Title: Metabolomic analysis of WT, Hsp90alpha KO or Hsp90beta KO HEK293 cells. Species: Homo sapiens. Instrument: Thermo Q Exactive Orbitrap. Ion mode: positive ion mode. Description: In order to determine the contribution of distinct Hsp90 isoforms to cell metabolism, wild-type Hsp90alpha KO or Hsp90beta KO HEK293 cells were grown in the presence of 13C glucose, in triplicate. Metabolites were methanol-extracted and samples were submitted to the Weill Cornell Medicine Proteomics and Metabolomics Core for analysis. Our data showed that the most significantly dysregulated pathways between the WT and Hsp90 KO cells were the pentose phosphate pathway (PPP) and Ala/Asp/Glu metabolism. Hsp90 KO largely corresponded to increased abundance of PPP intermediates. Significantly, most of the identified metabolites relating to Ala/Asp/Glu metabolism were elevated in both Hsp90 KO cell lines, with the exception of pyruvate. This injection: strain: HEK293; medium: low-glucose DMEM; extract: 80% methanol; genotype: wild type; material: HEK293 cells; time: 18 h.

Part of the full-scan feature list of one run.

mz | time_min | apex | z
162.907 | 0.38 | 7.9e4 | -
203.933 | 0.54 | 1.1e5 | -
170.129 | 0.87 | 5.0e4 | -
104.107 | 1.51 | 3.3e4 | -
192.944 | 1.62 | 3.8e4 | -
223.884 | 1.62 | 3.6e4 | -
83.063 | 1.75 | 3.1e4 | -
658.436 | 1.77 | 1.5e5 | 1
610.183 | 1.77 | 7.8e4 | 1
674.431 | 1.77 | 7.8e4 | 1
88.444 | 1.77 | 5.2e4 | -
644.421 | 1.79 | 2.6e5 | 1
576.410 | 1.79 | 2.4e5 | 1
630.405 | 1.79 | 2.0e5 | 1
614.410 | 1.79 | 1.6e5 | 1
103.075 | 1.79 | 1.5e5 | -
664.462 | 1.79 | 1.3e5 | 1
688.446 | 1.79 | 9.5e4 | 1
702.462 | 1.79 | 8.2e4 | 1
708.488 | 1.79 | 7.8e4 | 1
684.202 | 1.79 | 6.6e4 | 1
752.514 | 1.79 | 6.0e4 | 1
88.695 | 1.79 | 5.2e4 | -
401.308 | 1.79 | 5.1e4 | -
654.331 | 1.79 | 3.8e4 | -
746.487 | 1.79 | 3.1e4 | -
780.550 | 1.79 | 3.1e4 | -
454.300 | 1.81 | 3.8e5 | 1
488.357 | 1.81 | 3.6e5 | 1
572.363 | 1.81 | 3.1e5 | 1
472.347 | 1.81 | 3.0e5 | 1
532.384 | 1.81 | 2.6e5 | 1
760.583 | 1.81 | 2.1e5 | 1
512.342 | 1.81 | 1.9e5 | 1
620.436 | 1.81 | 1.8e5 | 1
732.553 | 1.81 | 1.5e5 | 1
758.568 | 1.81 | 1.3e5 | 1
616.389 | 1.81 | 1.0e5 | 1
786.599 | 1.81 | 8.4e4 | 1
782.567 | 1.81 | 6.1e4 | 1
570.384 | 1.81 | 5.8e4 | -
452.321 | 1.81 | 4.8e4 | -
808.583 | 1.81 | 4.6e4 | -
399.314 | 1.81 | 4.3e4 | -
784.582 | 1.81 | 4.3e4 | -
672.452 | 1.81 | 4.1e4 | -
140.070 | 1.81 | 3.7e4 | -
133.063 | 1.81 | 3.1e4 | -
83.058 | 1.81 | 3.0e4 | -
514.322 | 1.84 | 1.9e5 | 1
759.221 | 1.84 | 5.4e4 | -
84.057 | 1.84 | 4.5e4 | -
410.275 | 1.84 | 3.7e4 | -
89.059 | 1.84 | 3.5e4 | -
444.331 | 1.86 | 2.8e5 | 1
88.570 | 1.86 | 1.8e5 | -
337.258 | 1.86 | 9.9e4 | -
352.232 | 1.86 | 9.0e4 | -
558.348 | 1.86 | 7.2e4 | -
409.175 | 1.86 | 6.0e4 | -
88.695 | 1.86 | 5.8e4 | -
703.573 | 1.86 | 4.5e4 | 1
730.536 | 1.86 | 4.5e4 | -
502.358 | 1.86 | 3.7e4 | -
224.432 | 1.86 | 3.3e4 | -
744.551 | 1.86 | 3.1e4 | -
387.192 | 1.88 | 3.0e5 | 1
400.305 | 1.88 | 2.0e5 | -
398.311 | 1.88 | 1.9e5 | -
310.258 | 1.88 | 1.7e5 | 1
175.133 | 1.88 | 1.6e5 | -
359.239 | 1.88 | 1.6e5 | -
414.305 | 1.88 | 1.5e5 | 1
473.264 | 1.88 | 1.1e5 | 1
101.096 | 1.88 | 8.9e4 | -
395.311 | 1.88 | 8.3e4 | -
281.138 | 1.88 | 6.8e4 | -
428.322 | 1.88 | 6.0e4 | -
353.286 | 1.88 | 5.0e4 | -
453.167 | 1.88 | 4.2e4 | -
88.820 | 1.88 | 3.8e4 | -
412.254 | 1.88 | 3.6e4 | -
365.217 | 1.88 | 3.3e4 | -
375.214 | 1.88 | 3.3e4 | -
280.175 | 1.90 | 1.6e5 | -
404.219 | 1.90 | 1.5e5 | 1
294.191 | 1.90 | 9.9e4 | -
243.183 | 1.90 | 9.7e4 | 2
738.446 | 1.90 | 8.1e4 | -
409.161 | 1.90 | 4.8e4 | -
321.190 | 1.90 | 3.8e4 | -
324.201 | 1.92 | 3.4e5 | 1
387.179 | 1.92 | 2.6e5 | 1
368.228 | 1.92 | 1.1e5 | 1
370.280 | 1.92 | 9.4e4 | 1
263.148 | 1.92 | 9.0e4 | -
165.091 | 1.92 | 7.7e4 | -
629.385 | 1.92 | 6.3e4 | -
485.358 | 1.92 | 5.8e4 | -
760.460 | 1.92 | 5.3e4 | 2
